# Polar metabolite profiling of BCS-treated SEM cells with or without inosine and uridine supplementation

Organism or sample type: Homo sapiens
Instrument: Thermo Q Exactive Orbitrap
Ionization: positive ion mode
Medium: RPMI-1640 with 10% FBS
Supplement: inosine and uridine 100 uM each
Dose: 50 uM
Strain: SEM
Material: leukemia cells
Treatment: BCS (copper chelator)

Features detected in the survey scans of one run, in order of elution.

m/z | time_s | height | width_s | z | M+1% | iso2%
138.122 | 288 | 1.7e5 | 15 | - | - | -
287.087 | 288 | 1.2e5 | 21 | - | - | -
692.404 | 288 | 1.2e5 | 25 | - | - | -
90.547 | 288 | 1.2e5 | 39 | - | - | -
227.139 | 288 | 1.1e5 | 10 | - | - | -
396.199 | 288 | 1.0e5 | 27 | - | - | -
275.087 | 288 | 8.8e4 | 10 | - | - | -
154.050 | 288 | 8.8e4 | 18 | - | - | -
217.118 | 288 | 8.0e4 | 8 | - | - | -
141.123 | 288 | 7.9e4 | 18 | - | - | -
277.199 | 288 | 7.5e4 | 12 | - | - | -
133.032 | 289 | 8.0e5 | 5 | - | - | -
219.097 | 289 | 7.5e5 | 57 | 1 | 13 | 19
650.896 | 289 | 1.5e5 | 7 | - | - | -
604.353 | 289 | 1.4e5 | 12 | - | - | -
131.081 | 289 | 1.2e5 | 47 | - | - | -
560.327 | 289 | 1.1e5 | 15 | - | - | -
724.526 | 289 | 1.1e5 | 13 | - | - | -
694.921 | 289 | 9.7e4 | 7 | - | - | -
180.146 | 289 | 9.7e4 | 15 | - | - | -
74.087 | 289 | 8.8e4 | 12 | - | - | -
370.279 | 289 | 8.1e4 | 13 | - | - | -
152.034 | 289 | 7.2e4 | 16 | - | - | -
254.211 | 289 | 5.9e4 | 12 | - | - | -
289.072 | 290 | 2.2e5 | 21 | - | - | -
91.107 | 290 | 1.8e5 | 17 | - | - | -
560.046 | 290 | 1.7e5 | 18 | - | - | -
84.508 | 290 | 1.5e5 | 49 | - | - | -
815.632 | 290 | 1.4e5 | 17 | - | - | -
136.039 | 290 | 1.1e5 | 114 | - | - | -
174.076 | 290 | 1.1e5 | 90 | - | - | -
251.046 | 290 | 1.0e5 | 120 | - | - | -
516.302 | 290 | 1.0e5 | 13 | - | - | -
87.623 | 290 | 9.6e4 | 25 | - | - | -
750.540 | 290 | 9.0e4 | 14 | - | - | -
350.157 | 290 | 8.2e4 | 12 | - | - | -
144.102 | 290 | 8.1e4 | 13 | - | - | -
129.066 | 290 | 6.8e4 | 8 | - | - | -
178.086 | 290 | 6.5e4 | 10 | - | - | -
118.120 | 292 | 1.3e5 | 22 | - | - | -
206.066 | 292 | 1.2e5 | 42 | - | - | -
832.584 | 292 | 1.0e5 | 24 | - | - | -
132.142 | 292 | 9.7e4 | 45 | - | - | -
564.358 | 292 | 9.3e4 | 18 | - | - | -
621.439 | 292 | 9.2e4 | 22 | - | - | -
448.233 | 292 | 8.6e4 | 27 | - | - | -
123.092 | 293 | 3.0e5 | 17 | - | - | -
283.038 | 293 | 1.6e5 | 44 | - | - | -
172.060 | 293 | 1.2e5 | 68 | - | - | -
305.268 | 293 | 1.1e5 | 96 | - | - | -
347.097 | 293 | 1.1e5 | 9 | - | - | -
72.050 | 293 | 1.1e5 | 17 | - | - | -
87.399 | 293 | 9.9e4 | 6 | - | - | -
269.211 | 293 | 9.6e4 | 66 | - | - | -
567.063 | 293 | 9.1e4 | 21 | - | - | -
186.095 | 293 | 7.3e4 | 15 | - | - | -
489.361 | 293 | 7.1e4 | 27 | - | - | -
203.074 | 293 | 6.1e4 | 12 | - | - | -
71.939 | 294 | 2.4e5 | 23 | - | - | -
444.331 | 294 | 2.0e5 | 135 | - | - | -
118.090 | 294 | 1.8e5 | 9 | - | - | -
422.337 | 294 | 1.6e5 | 74 | - | - | -
283.174 | 294 | 1.2e5 | 35 | - | - | -
775.638 | 294 | 1.2e5 | 75 | - | - | -
194.085 | 294 | 9.8e4 | 14 | - | - | -
449.969 | 294 | 7.9e4 | 8 | - | - | -
382.999 | 294 | 7.7e4 | 15 | - | - | -
800.614 | 294 | 7.5e4 | 13 | - | - | -
173.132 | 294 | 7.4e4 | 16 | - | - | -
796.583 | 294 | 7.3e4 | 24 | - | - | -
380.167 | 295 | 3.4e5 | 73 | 1 | 29 | -
576.410 | 295 | 2.4e5 | 146 | - | - | -
300.201 | 295 | 1.8e5 | 140 | - | - | -
164.092 | 295 | 1.3e5 | 28 | - | - | -
432.279 | 295 | 1.1e5 | 30 | - | - | -
199.144 | 295 | 9.8e4 | 97 | - | - | -
839.631 | 295 | 8.4e4 | 7 | - | - | -
730.572 | 295 | 8.3e4 | 20 | - | - | -
814.685 | 295 | 7.3e4 | 13 | - | - | -
350.002 | 295 | 6.7e4 | 16 | - | - | -
718.572 | 296 | 2.4e5 | 39 | - | - | -
351.009 | 296 | 2.4e5 | 45 | - | - | -
112.050 | 296 | 2.2e5 | 16 | - | - | -
147.092 | 296 | 1.2e5 | 77 | - | - | -
290.240 | 296 | 8.9e4 | 16 | - | - | -
512.415 | 296 | 8.5e4 | 15 | - | - | -
152.047 | 296 | 8.3e4 | 7 | - | - | -
354.248 | 296 | 7.2e4 | 15 | - | - | -
232.154 | 297 | 1.7e5 | 21 | - | - | -
127.039 | 297 | 1.6e5 | 22 | - | - | -
119.085 | 297 | 1.5e5 | 22 | - | - | -
216.086 | 297 | 1.4e5 | 29 | - | - | -
294.115 | 297 | 1.1e5 | 79 | - | - | -
368.315 | 297 | 9.8e4 | 72 | - | - | -
163.112 | 297 | 9.6e4 | 16 | - | - | -
752.514 | 297 | 9.1e4 | 14 | - | - | -
780.587 | 297 | 7.8e4 | 17 | - | - | -
261.130 | 297 | 7.0e4 | 13 | - | - | -
532.384 | 299 | 2.3e5 | 141 | - | - | -
230.065 | 299 | 9.7e4 | 14 | - | - | -
310.310 | 299 | 8.1e4 | 16 | - | - | -
414.050 | 299 | 7.9e4 | 9 | - | - | -
160.097 | 299 | 7.7e4 | 9 | - | - | -
291.252 | 299 | 7.3e4 | 17 | - | - | -
134.035 | 300 | 3.7e5 | 20 | - | - | -
270.315 | 300 | 2.3e5 | 40 | - | - | -
135.027 | 300 | 2.3e5 | 21 | - | - | -
156.065 | 300 | 1.8e5 | 16 | - | - | -
158.045 | 300 | 1.4e5 | 17 | - | - | -
815.464 | 300 | 1.2e5 | 74 | - | - | -
337.031 | 300 | 1.1e5 | 54 | - | - | -
151.057 | 300 | 1.0e5 | 9 | - | - | -
368.264 | 300 | 9.6e4 | 83 | - | - | -
368.425 | 300 | 9.4e4 | 60 | - | - | -
190.071 | 300 | 8.8e4 | 51 | - | - | -
120.044 | 300 | 8.5e4 | 9 | - | - | -
770.603 | 300 | 7.6e4 | 22 | - | - | -
297.134 | 301 | 1.2e5 | 87 | - | - | -
256.227 | 301 | 6.7e4 | 17 | - | - | -
146.060 | 302 | 1.8e5 | 20 | - | - | -
155.075 | 302 | 1.5e5 | 22 | - | - | -
707.540 | 302 | 1.3e5 | 36 | - | - | -
665.463 | 302 | 1.1e5 | 32 | - | - | -
548.504 | 302 | 1.0e5 | 52 | - | - | -
816.642 | 302 | 1.0e5 | 44 | - | - | -
267.083 | 302 | 9.6e4 | 15 | - | - | -
832.584 | 302 | 8.6e4 | 9 | - | - | -
240.152 | 302 | 7.4e4 | 24 | - | - | -
362.973 | 302 | 6.8e4 | 13 | - | - | -
152.071 | 302 | 6.2e4 | 16 | - | - | -
157.071 | 303 | 1.9e5 | 24 | - | - | -
107.065 | 303 | 1.8e5 | 23 | - | - | -
681.482 | 303 | 1.1e5 | 84 | - | - | -
159.092 | 303 | 1.1e5 | 27 | - | - | -
118.090 | 303 | 9.9e4 | 8 | - | - | -
87.399 | 303 | 9.5e4 | 64 | - | - | -
172.067 | 303 | 8.3e4 | 18 | - | - | -
277.199 | 303 | 8.1e4 | 17 | - | - | -
484.254 | 303 | 7.9e4 | 16 | - | - | -
366.985 | 303 | 7.2e4 | 12 | - | - | -
488.357 | 304 | 2.3e5 | 150 | - | - | -
215.131 | 304 | 1.2e5 | 21 | - | - | -
203.175 | 304 | 9.8e4 | 24 | - | - | -
348.994 | 304 | 9.3e4 | 38 | - | - | -
87.623 | 304 | 9.2e4 | 64 | - | - | -
282.115 | 304 | 8.6e4 | 6 | - | - | -
84.620 | 304 | 7.0e4 | 63 | - | - | -
340.348 | 304 | 6.4e4 | 9 | - | - | -
168.011 | 305 | 3.2e5 | 57 | - | - | -
237.196 | 305 | 3.1e5 | 66 | - | - | -
403.304 | 305 | 3.0e5 | 218 | - | - | -
127.073 | 305 | 2.0e5 | 20 | - | - | -
156.066 | 305 | 1.7e5 | 30 | - | - | -
213.196 | 305 | 9.7e4 | 17 | - | - | -
477.950 | 305 | 9.5e4 | 25 | - | - | -
156.124 | 305 | 9.4e4 | 14 | - | - | -
132.081 | 305 | 8.2e4 | 8 | - | - | -
745.591 | 305 | 7.7e4 | 27 | - | - | -
123.100 | 305 | 7.6e4 | 13 | - | - | -
702.538 | 305 | 6.9e4 | 13 | - | - | -
204.087 | 307 | 4.5e5 | 64 | - | - | -
140.044 | 307 | 3.7e5 | 21 | - | - | -
198.104 | 307 | 1.2e5 | 22 | - | - | -
752.513 | 307 | 1.0e5 | 61 | - | - | -
239.066 | 307 | 9.9e4 | 24 | - | - | -
798.632 | 307 | 8.2e4 | 42 | - | - | -
138.043 | 307 | 6.3e4 | 7 | - | - | -
364.989 | 308 | 6.5e5 | 50 | 1 | 16 | -
192.138 | 308 | 1.9e5 | 44 | - | - | -
380.984 | 308 | 1.6e5 | 46 | - | - | -
314.146 | 308 | 1.4e5 | 65 | - | - | -
403.118 | 308 | 1.1e5 | 68 | - | - | -
748.576 | 308 | 1.1e5 | 59 | - | - | -
184.006 | 308 | 1.0e5 | 35 | - | - | -
533.388 | 308 | 9.3e4 | 67 | - | - | -
175.148 | 308 | 8.9e4 | 55 | - | - | -
144.081 | 308 | 8.7e4 | 21 | - | - | -
267.195 | 308 | 8.5e4 | 10 | - | - | -
216.196 | 308 | 8.1e4 | 75 | - | - | -
180.175 | 308 | 6.9e4 | 15 | - | - | -
144.138 | 309 | 1.7e5 | 60 | - | - | -
381.170 | 309 | 1.1e5 | 10 | - | - | -
719.576 | 309 | 1.0e5 | 62 | - | - | -
337.329 | 309 | 9.0e4 | 13 | - | - | -
773.622 | 309 | 8.9e4 | 29 | - | - | -
124.039 | 309 | 8.4e4 | 32 | - | - | -
350.326 | 310 | 1.2e5 | 80 | - | - | -
86.060 | 310 | 1.1e5 | 77 | - | - | -
445.177 | 310 | 1.0e5 | 14 | - | - | -
381.991 | 310 | 9.0e4 | 17 | - | - | -
570.457 | 311 | 1.6e5 | 49 | - | - | -
398.010 | 311 | 1.3e5 | 45 | - | - | -
419.112 | 311 | 8.8e4 | 23 | - | - | -
142.086 | 311 | 7.0e4 | 13 | - | - | -
133.079 | 311 | 7.0e4 | 18 | - | - | -
493.979 | 311 | 5.7e4 | 7 | - | - | -
113.023 | 312 | 1.2e5 | 32 | - | - | -
95.060 | 312 | 8.3e4 | 10 | - | - | -
378.169 | 312 | 6.9e4 | 10 | - | - | -
362.973 | 312 | 6.7e4 | 6 | - | - | -
413.021 | 314 | 1.0e5 | 70 | - | - | -
322.295 | 314 | 9.8e4 | 65 | - | - | -
773.586 | 314 | 8.4e4 | 51 | - | - | -
382.999 | 314 | 7.2e4 | 10 | - | - | -
336.023 | 314 | 7.0e4 | 7 | - | - | -
319.020 | 314 | 6.8e4 | 7 | - | - | -
126.055 | 314 | 6.6e4 | 14 | - | - | -
308.279 | 314 | 5.9e4 | 9 | - | - | -
203.139 | 315 | 6.1e5 | 27 | - | - | -
766.533 | 315 | 8.4e4 | 19 | - | - | -
228.123 | 315 | 8.1e4 | 8 | - | - | -
433.330 | 316 | 1.1e5 | 96 | - | - | -
830.905 | 316 | 9.3e4 | 17 | - | - | -
380.336 | 316 | 8.4e4 | 42 | - | - | -
780.587 | 317 | 8.0e4 | 19 | - | - | -
242.211 | 317 | 7.3e4 | 17 | - | - | -
71.939 | 318 | 2.0e5 | 10 | - | - | -
160.060 | 318 | 1.1e5 | 32 | - | - | -
800.613 | 318 | 8.2e4 | 28 | - | - | -
244.093 | 318 | 7.0e4 | 12 | - | - | -
172.116 | 318 | 6.7e4 | 15 | - | - | -
354.248 | 318 | 6.7e4 | 12 | - | - | -
131.162 | 319 | 7.5e5 | 72 | - | - | -
498.026 | 319 | 9.5e4 | 32 | - | - | -
708.487 | 320 | 1.7e5 | 134 | - | - | -
130.061 | 320 | 1.4e5 | 36 | - | - | -
447.346 | 320 | 1.0e5 | 39 | - | - | -
173.056 | 320 | 8.7e4 | 30 | - | - | -
521.083 | 320 | 8.0e4 | 10 | - | - | -
267.083 | 320 | 8.0e4 | 32 | - | - | -
390.119 | 320 | 6.5e4 | 14 | - | - | -
336.310 | 320 | 6.5e4 | 12 | - | - | -
516.038 | 322 | 7.8e5 | 40 | - | - | -
548.010 | 322 | 2.8e5 | 21 | 1 | 31 | -
414.029 | 322 | 1.6e5 | 30 | - | - | -
235.081 | 322 | 1.0e5 | 30 | - | - | -
217.070 | 322 | 9.8e4 | 44 | - | - | -
502.243 | 322 | 9.3e4 | 47 | - | - | -
260.076 | 322 | 8.5e4 | 7 | - | - | -
518.034 | 322 | 8.3e4 | 23 | - | - | -
730.572 | 322 | 7.6e4 | 34 | - | - | -
448.232 | 322 | 7.6e4 | 10 | - | - | -
128.101 | 322 | 7.5e4 | 10 | - | - | -
256.263 | 322 | 6.7e4 | 15 | - | - | -
228.232 | 322 | 6.2e4 | 13 | - | - | -
159.076 | 323 | 1.8e5 | 25 | - | - | -
134.081 | 323 | 1.7e5 | 27 | - | - | -
102.051 | 323 | 1.1e5 | 12 | - | - | -
577.413 | 323 | 8.9e4 | 82 | - | - | -
122.070 | 323 | 8.5e4 | 32 | - | - | -
213.196 | 323 | 6.5e4 | 10 | - | - | -
306.098 | 324 | 6.4e5 | 15 | - | - | -
288.088 | 324 | 1.6e5 | 14 | - | - | -
229.154 | 324 | 1.6e5 | 32 | - | - | -
120.070 | 324 | 9.4e4 | 17 | - | - | -
280.162 | 324 | 9.2e4 | 68 | - | - | -
155.107 | 324 | 6.4e4 | 9 | - | - | -
71.939 | 325 | 1.9e5 | 23 | - | - | -
305.102 | 325 | 1.5e5 | 16 | - | - | -
125.071 | 325 | 1.1e5 | 68 | - | - | -
125.090 | 325 | 7.7e4 | 30 | - | - | -
267.195 | 325 | 6.0e4 | 5 | - | - | -
271.095 | 325 | 5.4e4 | 14 | - | - | -
84.044 | 326 | 6.2e5 | 38 | - | - | -
129.102 | 326 | 3.9e5 | 29 | - | - | -
72.044 | 326 | 3.7e5 | 42 | - | - | -
158.117 | 326 | 1.3e5 | 36 | - | - | -
147.080 | 326 | 9.8e4 | 82 | - | - | -
424.363 | 326 | 9.0e4 | 50 | - | - | -
773.622 | 326 | 9.0e4 | 28 | - | - | -
466.907 | 326 | 7.5e4 | 24 | - | - | -
512.415 | 326 | 7.5e4 | 40 | - | - | -
290.240 | 326 | 7.3e4 | 30 | - | - | -
130.164 | 326 | 7.2e4 | 6 | - | - | -
770.602 | 326 | 5.8e4 | 8 | - | - | -
250.109 | 326 | 5.7e4 | 9 | - | - | -
517.041 | 327 | 1.9e5 | 34 | - | - | -
537.192 | 327 | 9.9e4 | 51 | - | - | -
814.686 | 327 | 7.1e4 | 29 | - | - | -
194.085 | 327 | 6.3e4 | 23 | - | - | -
170.081 | 327 | 6.2e4 | 8 | - | - | -
289.091 | 327 | 5.9e4 | 19 | - | - | -
183.102 | 327 | 5.4e4 | 7 | - | - | -
148.097 | 329 | 3.0e5 | 28 | - | - | -
184.133 | 329 | 5.2e4 | 7 | - | - | -
141.066 | 330 | 2.6e5 | 27 | - | - | -
102.027 | 330 | 9.3e4 | 27 | - | - | -
126.055 | 330 | 8.2e4 | 21 | - | - | -
413.777 | 330 | 8.0e4 | 9 | - | - | -
120.030 | 330 | 7.3e4 | 13 | - | - | -
217.118 | 330 | 7.1e4 | 17 | - | - | -
143.081 | 331 | 5.6e5 | 30 | - | - | -
320.078 | 331 | 3.0e5 | 37 | - | - | -
200.184 | 331 | 1.2e5 | 51 | - | - | -
451.936 | 331 | 1.0e5 | 21 | - | - | -
155.081 | 331 | 6.8e4 | 13 | - | - | -
382.134 | 331 | 6.4e4 | 22 | - | - | -
90.055 | 332 | 4.8e5 | 28 | - | - | -
119.081 | 332 | 2.2e5 | 44 | - | - | -
290.268 | 332 | 8.7e4 | 65 | - | - | -
221.121 | 332 | 7.2e4 | 13 | - | - | -
276.071 | 333 | 2.9e5 | 17 | - | - | -
294.081 | 333 | 2.5e5 | 17 | - | - | -
130.086 | 333 | 2.3e5 | 30 | - | - | -
275.087 | 333 | 2.0e5 | 16 | - | - | -
240.050 | 333 | 9.9e4 | 19 | - | - | -
206.066 | 333 | 7.0e4 | 13 | - | - | -
203.055 | 333 | 6.8e4 | 12 | - | - | -
718.536 | 333 | 6.5e4 | 13 | - | - | -
286.248 | 333 | 6.2e4 | 14 | - | - | -
382.999 | 333 | 5.7e4 | 8 | - | - | -
138.076 | 334 | 3.7e5 | 37 | - | - | -
74.060 | 334 | 1.9e5 | 36 | - | - | -
388.253 | 334 | 9.0e4 | 43 | - | - | -
211.180 | 334 | 8.7e4 | 39 | - | - | -
172.116 | 334 | 8.3e4 | 16 | - | - | -
230.066 | 334 | 8.1e4 | 23 | - | - | -
257.186 | 334 | 7.3e4 | 21 | - | - | -
138.091 | 334 | 7.1e4 | 16 | - | - | -
414.226 | 334 | 7.0e4 | 7 | - | - | -
103.500 | 334 | 5.5e4 | 13 | - | - | -
403.232 | 334 | 5.2e4 | 10 | - | - | -
164.055 | 335 | 1.3e5 | 22 | - | - | -
155.154 | 335 | 1.2e5 | 15 | - | - | -
102.082 | 335 | 9.5e4 | 15 | - | - | -
484.254 | 335 | 6.9e4 | 10 | - | - | -
291.252 | 335 | 6.6e4 | 21 | - | - | -
104.070 | 337 | 3.7e5 | 31 | - | - | -
220.081 | 337 | 8.6e4 | 15 | - | - | -
432.279 | 337 | 6.6e4 | 10 | - | - | -
254.084 | 337 | 5.8e4 | 8 | - | - | -
85.028 | 338 | 9.5e4 | 51 | - | - | -
337.104 | 338 | 7.7e4 | 16 | - | - | -
245.076 | 338 | 6.6e4 | 8 | - | - | -
180.175 | 338 | 5.8e4 | 19 | - | - | -
445.177 | 338 | 5.8e4 | 9 | - | - | -
210.061 | 339 | 4.1e5 | 23 | - | - | -
179.126 | 339 | 2.9e5 | 35 | - | - | -
232.081 | 339 | 2.5e5 | 37 | - | - | -
215.066 | 339 | 1.3e5 | 27 | - | - | -
258.060 | 339 | 7.7e4 | 13 | - | - | -
256.227 | 339 | 6.0e4 | 14 | - | - | -
156.029 | 340 | 3.1e5 | 16 | - | - | -
410.072 | 340 | 2.3e5 | 13 | - | - | -
142.123 | 340 | 1.1e5 | 73 | - | - | -
273.071 | 340 | 8.6e4 | 19 | - | - | -
370.279 | 340 | 8.0e4 | 24 | - | - | -
260.076 | 340 | 7.1e4 | 28 | - | - | -
419.113 | 340 | 6.6e4 | 9 | - | - | -
816.643 | 340 | 5.9e4 | 14 | - | - | -
379.972 | 340 | 5.6e4 | 8 | - | - | -
338.088 | 341 | 1.0e5 | 28 | - | - | -
175.043 | 341 | 8.2e4 | 21 | - | - | -
414.042 | 341 | 7.1e4 | 7 | - | - | -
128.101 | 341 | 6.3e4 | 7 | - | - | -
146.045 | 342 | 2.9e5 | 19 | - | - | -
186.124 | 342 | 7.0e4 | 19 | - | - | -
302.067 | 342 | 5.6e4 | 8 | - | - | -
748.576 | 342 | 5.6e4 | 10 | - | - | -
182.190 | 344 | 4.1e5 | 21 | 1 | 13 | -
152.057 | 344 | 3.1e5 | 20 | - | - | -
614.482 | 344 | 8.7e4 | 45 | - | - | -
461.207 | 344 | 7.9e4 | 39 | - | - | -
277.199 | 344 | 7.8e4 | 31 | - | - | -
134.117 | 345 | 2.1e5 | 19 | - | - | -
520.072 | 345 | 9.9e4 | 15 | - | - | -
514.058 | 345 | 9.6e4 | 9 | - | - | -
428.384 | 345 | 7.6e4 | 14 | - | - | -
123.091 | 345 | 6.3e4 | 14 | - | - | -
169.086 | 345 | 5.8e4 | 9 | - | - | -
123.097 | 346 | 2.7e5 | 16 | - | - | -
156.102 | 346 | 2.6e5 | 22 | - | - | -
205.118 | 346 | 1.7e5 | 31 | - | - | -
396.199 | 346 | 9.7e4 | 47 | - | - | -
424.363 | 346 | 9.4e4 | 30 | - | - | -
448.976 | 346 | 8.2e4 | 18 | - | - | -
275.074 | 346 | 7.9e4 | 19 | - | - | -
232.042 | 346 | 7.9e4 | 8 | - | - | -
448.232 | 346 | 6.8e4 | 20 | - | - | -
274.274 | 346 | 6.2e4 | 14 | - | - | -
370.331 | 346 | 5.5e4 | 8 | - | - | -
237.163 | 346 | 5.0e4 | 7 | - | - | -
241.154 | 348 | 4.5e5 | 21 | - | - | -
125.090 | 348 | 1.1e5 | 17 | - | - | -
138.091 | 348 | 6.7e4 | 10 | - | - | -
691.994 | 349 | 1.2e5 | 38 | - | - | -
846.903 | 349 | 7.5e4 | 14 | - | - | -
90.659 | 349 | 7.0e4 | 19 | - | - | -
173.165 | 351 | 3.0e5 | 10 | - | - | -
203.175 | 351 | 8.0e4 | 8 | - | - | -
522.252 | 351 | 6.8e4 | 12 | - | - | -
170.081 | 351 | 6.2e4 | 12 | - | - | -
254.211 | 351 | 5.6e4 | 18 | - | - | -
159.113 | 352 | 1.7e5 | 112 | - | - | -
830.456 | 352 | 7.5e4 | 10 | - | - | -
93.021 | 352 | 6.7e4 | 10 | - | - | -
163.148 | 352 | 6.1e4 | 19 | - | - | -
290.240 | 353 | 9.2e4 | 12 | - | - | -
235.081 | 353 | 7.9e4 | 13 | - | - | -
267.083 | 353 | 6.7e4 | 5 | - | - | -
